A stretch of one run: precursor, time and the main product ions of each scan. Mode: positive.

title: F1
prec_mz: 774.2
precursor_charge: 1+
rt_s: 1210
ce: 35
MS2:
756.2/27
751.9/17
742.0/23
736.6/27
720.4/17
697.6/16
685.0/17
642.1/23
641.4/18
462.2/18
449.3/10
318.2/85
317.3/100
302.8/14

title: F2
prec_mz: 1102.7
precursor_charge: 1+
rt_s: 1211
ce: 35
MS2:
1084.7/47
1083.8/8
1044.5/18
971.2/10
893.5/9
892.5/9
666.3/100
665.3/83
648.3/30
647.4/28
608.3/10
486.3/21
485.3/17
339.3/8

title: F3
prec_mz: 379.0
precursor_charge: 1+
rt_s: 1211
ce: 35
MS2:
311.0/100
310.0/30

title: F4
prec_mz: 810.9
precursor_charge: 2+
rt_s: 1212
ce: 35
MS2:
1221.6/10
1165.5/8
1164.5/14
1066.5/4
1065.4/6
793.6/5
788.2/16
737.5/9
736.6/100
727.8/5
722.6/13
680.9/5
680.0/49
666.1/12

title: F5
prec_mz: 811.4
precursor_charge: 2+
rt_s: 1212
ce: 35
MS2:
1221.6/8
1165.6/19
1164.6/20
1065.5/9
801.8/8
793.7/13
788.2/29
737.2/100
736.4/79
727.8/7
722.7/17
681.0/12
680.1/71
666.2/20

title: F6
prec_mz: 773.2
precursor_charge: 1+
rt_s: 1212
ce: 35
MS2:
753.9/3
751.2/6
691.2/5
680.6/5
641.1/15
624.7/5
611.2/5
503.3/5
479.0/7
449.2/11
369.9/4
359.1/6
317.2/100
302.1/5

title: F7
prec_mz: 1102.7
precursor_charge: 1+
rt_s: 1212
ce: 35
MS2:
1084.7/32
1083.5/17
1044.5/21
1043.4/14
892.3/13
891.4/9
666.4/82
665.3/100
648.3/20
647.3/30
607.4/7
504.3/7
486.3/18
485.3/26

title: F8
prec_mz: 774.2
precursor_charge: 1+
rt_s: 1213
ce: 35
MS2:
763.1/34
756.3/21
738.1/12
684.9/14
660.4/18
654.5/47
612.3/33
589.1/24
571.7/13
480.1/30
360.4/20
318.2/96
317.2/100
315.1/12

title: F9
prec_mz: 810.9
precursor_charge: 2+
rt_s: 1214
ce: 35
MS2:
1221.6/7
1165.6/12
1164.6/20
1066.5/5
1065.4/9
793.3/6
788.2/19
737.4/15
736.6/100
727.8/8
722.6/14
681.0/6
680.1/54
666.1/15

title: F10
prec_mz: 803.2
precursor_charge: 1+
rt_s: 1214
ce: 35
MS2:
788.9/9
737.5/24
736.6/15
729.4/22
728.5/9
680.7/16
679.9/6
672.8/11
671.0/13
509.0/9
479.1/18
389.1/8
347.3/100
332.2/13

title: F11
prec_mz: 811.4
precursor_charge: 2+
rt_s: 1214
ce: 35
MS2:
1222.6/8
1165.5/18
1164.5/19
801.7/8
794.0/8
793.2/8
788.2/23
737.0/100
736.3/56
728.0/8
722.7/17
680.6/44
679.9/25
666.2/13

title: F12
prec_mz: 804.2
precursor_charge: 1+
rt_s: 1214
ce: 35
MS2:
794.9/7
786.7/20
778.3/7
730.5/11
729.7/100
721.1/16
673.8/21
672.9/56
671.9/13
658.9/9
390.2/8
389.2/10
348.3/43
347.2/37

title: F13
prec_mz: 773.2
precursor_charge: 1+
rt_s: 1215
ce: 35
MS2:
761.7/24
758.4/67
733.3/18
671.3/17
667.9/21
625.7/23
609.4/17
607.8/15
478.9/24
475.3/14
449.1/42
396.7/22
317.2/100
315.0/17

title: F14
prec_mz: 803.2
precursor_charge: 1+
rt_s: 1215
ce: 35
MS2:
738.1/4
737.3/9
729.3/13
672.9/7
670.9/21
641.1/12
520.8/3
509.1/8
491.3/5
479.1/19
389.2/11
347.1/100
332.2/11
331.5/4

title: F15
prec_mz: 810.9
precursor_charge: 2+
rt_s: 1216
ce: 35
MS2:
1221.6/6
1165.5/10
1164.5/20
1065.5/8
793.1/7
788.2/18
737.4/14
736.5/100
727.7/6
723.2/7
722.4/9
680.0/46
666.7/5
665.9/8

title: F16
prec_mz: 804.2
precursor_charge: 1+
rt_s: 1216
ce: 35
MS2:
781.3/6
730.0/10
729.3/11
672.9/6
670.8/17
641.1/12
509.0/7
491.2/4
479.1/18
389.1/18
348.3/8
347.2/100
332.1/15
331.3/4

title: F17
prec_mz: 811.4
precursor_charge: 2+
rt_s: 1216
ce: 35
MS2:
1222.7/6
1165.5/15
1164.5/11
1066.5/7
1065.5/5
801.9/8
793.8/7
788.2/20
737.5/20
736.7/100
723.1/9
680.5/36
679.8/18
666.1/11

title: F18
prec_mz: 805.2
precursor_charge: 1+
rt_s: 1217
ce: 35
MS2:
795.9/16
782.4/15
750.5/14
674.9/16
659.5/26
643.2/40
551.2/17
511.0/25
481.1/19
479.1/22
392.3/30
349.1/53
348.3/23
347.1/100

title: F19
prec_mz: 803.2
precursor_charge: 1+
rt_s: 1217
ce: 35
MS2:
769.2/10
737.7/16
736.7/9
730.1/8
729.4/100
672.9/51
670.9/23
641.1/26
508.9/11
491.1/10
479.2/46
389.2/46
347.1/88
332.0/10

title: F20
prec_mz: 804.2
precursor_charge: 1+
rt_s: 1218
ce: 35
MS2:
781.1/4
730.4/4
729.6/10
673.4/5
672.7/4
671.0/17
641.2/11
509.1/11
491.2/3
479.1/24
389.1/12
348.0/4
347.1/100
332.2/9

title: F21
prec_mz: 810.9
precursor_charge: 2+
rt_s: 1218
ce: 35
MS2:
1222.7/6
1221.6/7
1165.6/9
1164.5/17
801.8/8
793.6/8
788.9/8
788.0/17
737.5/16
736.5/100
723.1/8
680.5/27
679.8/31
666.0/13

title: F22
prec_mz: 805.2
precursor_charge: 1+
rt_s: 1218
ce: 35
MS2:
782.4/16
781.5/14
757.7/34
738.6/14
730.7/21
722.1/18
720.9/28
673.1/39
635.0/25
481.5/18
480.7/18
349.1/85
348.2/100
347.1/70

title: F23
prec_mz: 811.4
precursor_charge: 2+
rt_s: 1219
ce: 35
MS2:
1222.5/5
1221.5/5
1165.5/11
1164.5/15
1065.5/6
801.8/7
793.3/9
788.2/20
737.5/17
736.7/100
722.7/14
680.5/33
679.8/21
666.1/10

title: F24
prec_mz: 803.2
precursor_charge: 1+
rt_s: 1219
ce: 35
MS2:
780.8/2
737.0/4
729.5/8
680.8/2
672.9/5
671.1/15
641.2/18
509.1/8
491.1/4
479.2/17
389.3/20
359.2/3
347.2/100
332.2/18

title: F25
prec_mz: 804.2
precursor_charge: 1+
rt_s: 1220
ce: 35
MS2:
786.5/3
730.0/10
729.3/10
715.4/7
673.2/10
670.9/14
641.0/11
509.0/9
480.1/4
479.1/20
389.2/11
348.2/6
347.2/100
332.2/12

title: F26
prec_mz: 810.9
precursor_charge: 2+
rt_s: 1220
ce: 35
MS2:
1222.5/6
1221.5/6
1165.5/10
1164.6/17
1065.4/8
793.1/5
788.1/17
737.5/8
736.6/100
723.0/7
722.4/7
680.5/25
679.8/31
666.2/11

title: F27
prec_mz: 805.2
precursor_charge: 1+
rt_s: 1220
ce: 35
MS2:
780.7/45
772.6/61
761.5/24
730.2/64
691.1/18
685.8/31
674.1/66
642.8/23
511.4/19
481.1/35
390.0/22
389.3/19
349.1/33
347.2/100

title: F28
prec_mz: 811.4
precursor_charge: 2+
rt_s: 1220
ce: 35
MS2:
1166.6/5
1165.6/17
1164.6/12
1065.6/8
801.8/7
793.8/9
789.0/8
788.3/16
737.5/38
736.7/100
722.8/16
681.1/12
680.2/60
666.2/12

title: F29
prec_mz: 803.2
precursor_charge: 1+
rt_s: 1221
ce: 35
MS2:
789.0/7
737.3/36
736.2/7
729.4/11
728.4/5
680.8/10
672.7/6
670.9/14
641.0/8
509.1/7
479.3/7
389.2/10
347.1/100
332.3/10

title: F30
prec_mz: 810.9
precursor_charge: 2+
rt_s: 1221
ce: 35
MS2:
1165.5/10
1164.5/17
1066.6/4
1065.5/8
801.7/7
793.3/8
788.6/11
787.9/9
737.4/11
736.6/100
723.2/7
722.3/9
680.1/56
666.0/16

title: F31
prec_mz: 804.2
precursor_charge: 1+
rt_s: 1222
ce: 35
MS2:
794.6/16
787.3/10
781.2/12
737.8/10
730.4/29
729.5/100
715.7/17
681.7/13
681.0/11
673.2/57
659.1/17
642.3/14
348.3/53
347.2/35

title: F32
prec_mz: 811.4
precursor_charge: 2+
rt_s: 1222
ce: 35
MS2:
1222.6/8
1166.7/5
1165.6/18
1164.5/10
1066.5/8
793.6/8
788.6/26
737.5/26
736.8/100
728.1/7
722.9/19
681.0/18
680.2/48
666.6/12

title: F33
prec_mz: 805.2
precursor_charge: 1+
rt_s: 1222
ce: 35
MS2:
796.0/22
787.4/38
782.3/20
741.9/13
731.0/55
730.3/100
716.8/15
684.2/15
673.5/39
644.4/20
397.1/12
356.4/18
348.1/15
347.1/18

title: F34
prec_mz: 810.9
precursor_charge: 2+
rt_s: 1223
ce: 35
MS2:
1221.6/7
1165.6/10
1164.6/15
801.8/6
793.1/7
788.6/9
787.8/8
737.4/8
736.6/100
723.1/6
722.4/6
680.5/25
679.8/21
666.1/10

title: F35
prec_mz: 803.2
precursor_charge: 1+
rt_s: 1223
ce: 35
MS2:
788.9/28
771.2/10
737.5/83
736.7/43
729.4/54
728.4/11
680.9/34
680.3/26
672.9/40
671.0/15
667.0/11
479.2/16
389.2/15
347.0/100

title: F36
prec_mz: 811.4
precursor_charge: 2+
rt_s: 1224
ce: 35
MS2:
1165.5/11
1164.6/12
1065.5/6
801.8/8
793.6/7
789.1/5
788.2/19
737.5/25
736.6/100
722.7/13
681.0/11
680.1/50
666.7/9
665.8/7

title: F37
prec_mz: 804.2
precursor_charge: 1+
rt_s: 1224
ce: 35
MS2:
786.4/6
781.0/12
737.8/9
737.1/6
730.4/6
729.6/100
721.0/7
715.7/9
673.3/29
672.6/13
659.7/6
348.2/13
347.2/19
332.2/6

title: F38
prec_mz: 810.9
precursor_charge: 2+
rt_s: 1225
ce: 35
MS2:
1221.6/5
1165.5/10
1164.5/16
1065.4/11
793.2/9
788.7/12
787.8/9
737.5/11
736.6/100
727.8/5
722.7/17
680.9/6
680.1/51
666.0/13

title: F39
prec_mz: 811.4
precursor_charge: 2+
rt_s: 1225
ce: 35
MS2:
1165.5/15
1164.5/12
1066.4/7
1065.5/7
802.1/8
794.1/7
788.6/20
787.9/8
737.0/100
736.3/49
722.8/16
681.0/12
680.1/60
666.2/20

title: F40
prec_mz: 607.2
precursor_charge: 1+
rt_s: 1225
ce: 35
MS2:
575.2/5
396.4/9
395.3/100
363.3/6
227.2/2

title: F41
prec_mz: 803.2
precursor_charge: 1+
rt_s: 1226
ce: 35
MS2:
788.9/50
786.4/12
737.4/100
736.8/36
730.1/10
729.3/91
728.1/21
723.0/9
720.4/10
681.0/28
680.4/28
673.0/58
365.5/11
347.2/75

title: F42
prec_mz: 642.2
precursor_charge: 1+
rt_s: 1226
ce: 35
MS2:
625.6/33
624.4/100
614.1/33
610.5/11
607.0/40
583.2/12
582.1/10
559.3/40
558.6/32
519.2/14
515.7/28
481.2/18
479.7/19
331.3/14

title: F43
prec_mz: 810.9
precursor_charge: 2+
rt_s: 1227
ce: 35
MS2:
1221.5/7
1165.6/9
1164.5/19
1066.6/5
1065.5/7
793.2/6
788.1/19
737.4/9
736.6/100
727.8/5
722.6/9
680.5/23
679.8/23
666.1/12

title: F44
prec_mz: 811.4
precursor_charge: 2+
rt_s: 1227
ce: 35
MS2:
1222.6/8
1166.7/6
1165.6/20
1164.7/10
1066.6/7
793.9/6
788.5/24
737.6/32
736.8/100
723.5/7
722.8/10
681.0/18
680.2/50
666.6/10

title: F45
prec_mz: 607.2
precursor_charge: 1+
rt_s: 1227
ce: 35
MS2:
396.1/5
395.2/100
363.2/7

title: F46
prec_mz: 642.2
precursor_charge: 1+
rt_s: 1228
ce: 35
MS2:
625.1/18
624.3/100
623.7/14
614.2/35
609.3/17
558.9/45
534.2/47
501.4/10
412.1/17
396.9/12
322.5/10
315.3/9
195.3/11
190.9/12

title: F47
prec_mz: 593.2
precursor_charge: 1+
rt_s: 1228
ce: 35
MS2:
576.7/24
569.9/21
549.1/35
538.0/28
530.5/17
512.4/25
474.2/100
473.2/39
419.8/18
381.2/96
364.5/15
361.3/35
349.2/38
199.2/15

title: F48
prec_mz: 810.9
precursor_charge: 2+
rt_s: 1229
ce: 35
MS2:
1222.6/5
1221.5/8
1165.5/9
1164.6/18
1066.5/4
1065.5/7
793.2/6
788.1/22
737.4/11
736.6/100
723.1/7
722.4/7
680.1/51
666.0/11

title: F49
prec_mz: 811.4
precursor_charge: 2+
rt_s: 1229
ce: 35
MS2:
1222.7/7
1165.5/19
1164.6/14
1066.5/7
802.1/8
794.0/9
793.2/7
788.6/26
737.5/35
736.8/100
722.9/15
681.0/14
680.2/38
666.2/12

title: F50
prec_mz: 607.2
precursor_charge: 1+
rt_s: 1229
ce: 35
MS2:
396.3/6
395.3/100
363.3/10

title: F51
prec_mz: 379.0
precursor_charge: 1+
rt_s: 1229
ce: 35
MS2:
311.0/100
310.0/31

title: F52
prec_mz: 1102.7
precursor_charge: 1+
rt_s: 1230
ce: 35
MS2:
1084.7/28
1084.0/28
1044.5/32
1043.5/13
893.4/8
892.4/19
666.3/98
665.3/100
648.3/33
647.4/35
607.4/11
487.2/9
486.3/26
485.3/32

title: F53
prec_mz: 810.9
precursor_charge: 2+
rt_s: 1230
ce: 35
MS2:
1221.5/10
1165.5/12
1164.5/29
1065.5/13
801.7/8
793.3/20
788.2/32
737.0/73
736.4/100
722.6/24
681.0/11
680.0/81
666.6/10
665.8/17

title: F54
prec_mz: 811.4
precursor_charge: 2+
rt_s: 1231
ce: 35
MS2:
1221.6/7
1165.5/12
1164.6/19
1065.5/9
801.8/10
793.5/10
789.0/7
788.2/22
737.0/100
736.3/55
722.8/15
680.5/49
679.8/29
666.2/17

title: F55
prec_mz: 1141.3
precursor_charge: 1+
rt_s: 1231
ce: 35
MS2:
1123.7/16
1122.6/37
1112.4/3
1083.7/45
1082.6/100
1081.7/5
1011.6/5
915.4/2

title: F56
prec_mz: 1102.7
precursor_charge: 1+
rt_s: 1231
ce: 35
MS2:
1084.8/47
1083.7/11
1044.6/32
989.4/11
893.5/10
892.4/16
666.3/100
665.3/92
648.2/30
647.2/27
608.3/11
486.3/23
485.4/34
339.2/13

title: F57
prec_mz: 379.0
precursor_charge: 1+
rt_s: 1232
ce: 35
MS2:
311.0/100
310.2/46

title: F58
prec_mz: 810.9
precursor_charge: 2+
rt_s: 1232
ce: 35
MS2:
1222.6/7
1221.7/11
1165.5/13
1164.5/25
1065.5/11
994.5/6
793.1/12
788.1/22
737.0/73
736.4/100
722.6/17
681.1/7
680.1/74
666.0/17

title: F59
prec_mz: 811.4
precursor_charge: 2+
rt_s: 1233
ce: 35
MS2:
1222.6/8
1165.5/16
1164.5/12
1065.5/7
802.1/7
793.3/7
788.8/15
788.0/7
737.5/29
736.7/100
722.7/14
680.5/37
679.8/18
666.2/13

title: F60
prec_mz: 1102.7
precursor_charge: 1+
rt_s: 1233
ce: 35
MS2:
1084.6/37
1083.9/14
1044.5/24
971.4/9
892.4/9
666.3/100
665.3/76
648.4/27
647.5/27
607.3/9
504.3/8
486.3/19
485.3/17
339.1/9

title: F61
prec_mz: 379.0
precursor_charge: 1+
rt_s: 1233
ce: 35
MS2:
311.0/100
310.0/32

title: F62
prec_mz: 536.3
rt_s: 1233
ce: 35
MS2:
519.1/2
518.3/5
475.9/5
448.0/4
421.6/8
407.3/9
389.3/100
386.8/3
374.5/3
360.3/4
308.2/5
269.1/2
206.9/3
179.2/6

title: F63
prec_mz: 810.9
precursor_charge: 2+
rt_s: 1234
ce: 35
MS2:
1221.7/6
1165.6/8
1164.6/16
1066.4/4
1065.5/6
801.6/5
794.0/4
793.1/8
788.1/19
737.4/13
736.6/100
722.6/14
680.2/59
666.0/13

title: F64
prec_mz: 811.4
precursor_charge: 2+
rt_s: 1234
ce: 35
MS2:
1165.6/11
1164.6/15
1065.5/6
801.9/7
793.3/6
789.0/6
788.2/16
737.5/18
736.7/100
722.6/12
681.0/12
680.2/44
666.7/8
665.8/6

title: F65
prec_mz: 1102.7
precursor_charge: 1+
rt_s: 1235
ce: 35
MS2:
1084.6/51
1084.0/12
1044.6/22
1043.9/14
971.5/9
893.4/9
892.5/14
666.3/100
665.3/75
648.4/33
647.3/31
607.4/11
486.3/26
485.2/21

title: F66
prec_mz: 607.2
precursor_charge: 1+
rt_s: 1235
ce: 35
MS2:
575.2/5
396.3/7
395.3/100
363.2/9

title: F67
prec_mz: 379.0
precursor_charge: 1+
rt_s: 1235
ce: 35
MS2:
311.0/100
310.0/30

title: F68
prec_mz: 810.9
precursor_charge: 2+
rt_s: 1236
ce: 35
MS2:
1222.6/7
1221.5/11
1165.6/15
1164.5/28
1065.5/14
793.6/13
788.6/17
788.0/18
737.0/79
736.4/100
723.1/11
722.4/13
680.1/75
666.1/25

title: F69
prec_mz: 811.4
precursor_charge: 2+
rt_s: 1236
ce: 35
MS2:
1222.6/7
1166.6/5
1165.5/16
1164.6/7
1066.5/5
1065.4/3
793.9/5
788.5/20
737.9/6
736.9/100
728.2/5
722.9/11
680.4/46
666.3/11

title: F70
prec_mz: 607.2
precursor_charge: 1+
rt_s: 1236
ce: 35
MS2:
591.4/3
575.3/2
396.4/6
395.2/100
363.3/11
265.2/2

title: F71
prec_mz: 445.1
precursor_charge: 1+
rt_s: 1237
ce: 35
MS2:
427.0/59
426.2/10
396.2/6
366.1/4
353.2/100
335.2/18
331.6/3
308.2/4
282.4/6
271.5/6
268.8/48
195.2/5
177.2/99
145.1/5

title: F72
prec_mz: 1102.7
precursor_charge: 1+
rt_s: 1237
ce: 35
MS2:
1084.7/46
1083.8/10
1044.6/25
1043.7/8
892.5/10
891.5/8
666.4/100
665.4/86
648.3/23
647.3/24
608.3/9
607.4/11
486.4/19
485.4/23

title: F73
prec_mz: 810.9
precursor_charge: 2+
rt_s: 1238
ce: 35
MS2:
1222.6/8
1221.6/10
1165.6/14
1164.5/26
1065.5/13
994.5/7
793.6/12
788.1/37
737.0/74
736.4/100
722.6/25
680.2/82
666.5/10
665.8/14

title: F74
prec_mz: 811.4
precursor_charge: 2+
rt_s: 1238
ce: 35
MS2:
1222.7/7
1221.6/5
1166.6/5
1165.5/18
1164.6/11
1066.5/6
802.0/4
793.6/11
788.5/26
737.5/26
736.7/100
723.1/10
680.4/61
666.6/8

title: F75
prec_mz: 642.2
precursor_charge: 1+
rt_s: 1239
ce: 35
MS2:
624.4/100
610.3/14
609.6/52
606.9/28
594.4/12
582.5/18
567.7/9
558.7/32
507.1/9
505.4/11
492.3/8
480.0/12
412.3/16
379.3/17

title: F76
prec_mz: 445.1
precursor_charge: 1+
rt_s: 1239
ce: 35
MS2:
427.2/53
426.4/15
409.3/11
400.9/4
356.2/11
353.0/100
335.2/20
331.3/6
328.2/6
301.5/5
268.9/37
183.3/4
177.1/97
145.0/10

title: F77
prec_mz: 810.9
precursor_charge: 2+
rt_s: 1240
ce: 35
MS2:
1222.6/5
1221.5/8
1165.5/8
1164.5/18
1065.5/8
793.5/9
788.1/20
737.5/13
736.6/100
723.2/5
722.4/6
680.5/25
679.9/32
666.1/13

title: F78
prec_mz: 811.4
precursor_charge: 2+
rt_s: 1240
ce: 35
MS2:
1222.6/8
1166.5/6
1165.6/15
1164.5/9
802.1/7
793.3/7
788.5/18
737.5/27
736.8/100
728.0/7
722.7/11
681.0/16
680.2/51
666.2/13

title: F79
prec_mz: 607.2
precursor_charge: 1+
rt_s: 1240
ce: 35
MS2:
396.2/4
395.3/100
363.3/12

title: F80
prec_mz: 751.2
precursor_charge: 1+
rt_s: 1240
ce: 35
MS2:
719.6/8
589.2/9
559.1/100
541.2/16
523.0/19
505.0/10
399.2/10
341.1/13
335.2/15
325.2/68
323.1/54
311.3/46
291.2/18
251.3/9

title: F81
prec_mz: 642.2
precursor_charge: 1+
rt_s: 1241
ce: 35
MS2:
625.3/12
624.2/100
621.7/17
614.4/13
609.1/13
606.9/19
604.5/16
582.4/11
578.4/13
558.7/37
521.0/12
480.4/14
466.2/16
449.4/24

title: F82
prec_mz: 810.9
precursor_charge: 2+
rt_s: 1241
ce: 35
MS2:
1221.5/11
1165.5/17
1164.5/23
1065.5/12
994.4/9
793.3/14
788.5/16
787.9/19
737.0/92
736.4/100
722.7/21
680.5/38
679.9/53
666.1/19

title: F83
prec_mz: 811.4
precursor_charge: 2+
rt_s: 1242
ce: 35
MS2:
1221.6/7
1165.6/10
1164.6/17
801.8/8
793.2/8
788.6/16
787.9/10
737.5/19
736.7/100
723.1/9
680.5/32
679.8/23
666.6/8
666.0/7

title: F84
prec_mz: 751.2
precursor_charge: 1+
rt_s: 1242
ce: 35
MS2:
733.9/22
658.0/18
589.4/16
559.1/100
555.1/15
541.1/32
523.2/20
505.3/19
340.9/20
335.2/16
325.2/76
323.1/74
311.3/44
291.1/28

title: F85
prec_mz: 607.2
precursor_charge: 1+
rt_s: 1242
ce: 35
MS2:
575.4/3
396.4/3
395.2/100
363.3/7
265.3/3

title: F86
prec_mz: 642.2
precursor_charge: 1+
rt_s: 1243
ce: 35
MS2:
625.4/11
624.4/100
623.6/13
615.3/11
614.4/18
610.1/18
608.8/31
606.7/15
562.3/13
558.8/32
512.2/14
503.1/16
411.4/9
323.1/10

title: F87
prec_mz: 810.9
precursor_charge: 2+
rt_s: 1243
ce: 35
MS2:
1222.7/4
1221.5/8
1165.6/9
1164.6/18
1065.5/8
793.6/8
788.1/15
737.4/14
736.6/100
722.7/11
681.0/5
680.0/48
666.4/7
665.8/6

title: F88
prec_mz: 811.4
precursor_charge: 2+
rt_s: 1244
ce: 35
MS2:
1221.6/6
1165.6/13
1164.6/13
1065.5/5
802.1/8
793.8/9
788.6/16
787.9/9
737.6/19
736.7/100
722.8/11
681.1/8
680.2/44
666.1/9

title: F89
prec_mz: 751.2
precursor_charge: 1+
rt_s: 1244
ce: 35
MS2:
733.3/24
702.1/18
685.6/13
604.4/13
559.1/100
541.3/15
523.2/18
505.1/11
373.3/8
365.2/9
325.3/27
323.2/44
311.1/21
291.1/10

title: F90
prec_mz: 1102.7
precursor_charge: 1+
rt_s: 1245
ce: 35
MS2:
1084.6/45
1083.8/15
1044.4/29
971.5/10
892.4/15
666.3/97
665.3/100
648.5/30
647.3/21
608.3/10
607.3/11
487.4/8
486.4/16
485.4/24

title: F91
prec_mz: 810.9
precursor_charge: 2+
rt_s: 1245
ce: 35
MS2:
1221.5/7
1165.6/10
1164.6/18
1065.4/7
793.7/6
788.1/20
737.4/12
736.6/100
727.7/6
723.2/9
722.4/8
681.0/6
680.1/51
666.0/12

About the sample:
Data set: Comparison of leaf metabolites among spinach varieties 2
